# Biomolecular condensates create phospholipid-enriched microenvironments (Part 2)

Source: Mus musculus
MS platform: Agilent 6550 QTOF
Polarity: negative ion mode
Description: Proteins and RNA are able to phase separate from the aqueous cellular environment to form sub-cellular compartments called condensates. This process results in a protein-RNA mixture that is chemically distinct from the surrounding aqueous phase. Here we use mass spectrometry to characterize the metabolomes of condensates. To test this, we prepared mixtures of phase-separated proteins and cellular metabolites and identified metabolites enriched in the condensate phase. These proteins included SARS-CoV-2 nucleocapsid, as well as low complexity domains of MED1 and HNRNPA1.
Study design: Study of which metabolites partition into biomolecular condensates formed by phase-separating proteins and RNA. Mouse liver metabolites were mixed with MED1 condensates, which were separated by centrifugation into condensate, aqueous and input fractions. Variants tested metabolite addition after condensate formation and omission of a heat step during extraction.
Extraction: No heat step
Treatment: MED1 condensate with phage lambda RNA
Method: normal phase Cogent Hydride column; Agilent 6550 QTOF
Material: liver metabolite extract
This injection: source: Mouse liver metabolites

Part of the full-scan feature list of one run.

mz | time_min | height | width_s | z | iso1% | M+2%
72.993 | 2.87 | 1.3e4 | 10 | - | - | -
352.997 | 2.89 | 2.0e4 | 31 | - | - | -
403.001 | 2.89 | 1.4e4 | 12 | - | - | -
371.000 | 2.89 | 1.4e4 | 11 | - | - | -
487.014 | 2.89 | 1.3e4 | 10 | - | - | -
265.148 | 2.89 | 1.3e4 | 5 | - | - | -
437.014 | 2.90 | 1.8e4 | 18 | - | - | -
278.004 | 2.90 | 1.7e4 | 5 | - | - | -
356.995 | 2.90 | 1.7e4 | 16 | - | - | -
491.003 | 2.90 | 1.7e4 | 12 | - | - | -
499.011 | 2.90 | 1.3e4 | 9 | - | - | -
44.997 | 2.92 | 1.8e4 | 16 | - | - | -
481.019 | 2.92 | 1.4e4 | 12 | - | - | -
264.998 | 2.92 | 1.4e4 | 12 | - | - | -
243.062 | 2.94 | 2.1e4 | 14 | - | - | -
279.001 | 2.95 | 4.0e4 | 22 | - | - | -
674.039 | 2.95 | 2.2e4 | 32 | - | - | -
125.001 | 2.95 | 1.9e4 | 15 | - | - | -
361.019 | 2.95 | 1.5e4 | 15 | - | - | -
549.015 | 2.95 | 1.3e4 | 7 | - | - | -
363.004 | 2.95 | 1.3e4 | 8 | - | - | -
262.993 | 2.97 | 2.7e4 | 35 | - | - | -
208.935 | 2.97 | 1.7e4 | 14 | - | - | -
435.004 | 2.97 | 1.7e4 | 21 | - | - | -
357.097 | 2.98 | 2.4e4 | 13 | - | - | -
426.999 | 3.00 | 1.5e4 | 14 | - | - | -
605.156 | 3.04 | 4.4e4 | 125 | - | - | -
186.046 | 3.04 | 2.6e4 | 13 | - | - | -
387.023 | 3.04 | 2.2e4 | 9 | - | - | -
127.002 | 3.04 | 2.2e4 | 40 | - | - | -
185.009 | 3.05 | 3.6e4 | 22 | - | - | -
331.018 | 3.05 | 1.8e4 | 21 | - | - | -
287.993 | 3.08 | 3.1e4 | 20 | - | - | -
269.985 | 3.08 | 2.6e4 | 13 | - | - | -
115.944 | 3.08 | 2.2e4 | 14 | - | - | -
473.026 | 3.12 | 3.1e4 | 45 | - | - | -
192.051 | 3.12 | 3.0e4 | 15 | - | - | -
260.023 | 3.13 | 2.4e4 | 19 | - | - | -
196.905 | 3.13 | 2.2e4 | 33 | - | - | -
622.133 | 3.13 | 2.0e4 | 34 | - | - | -
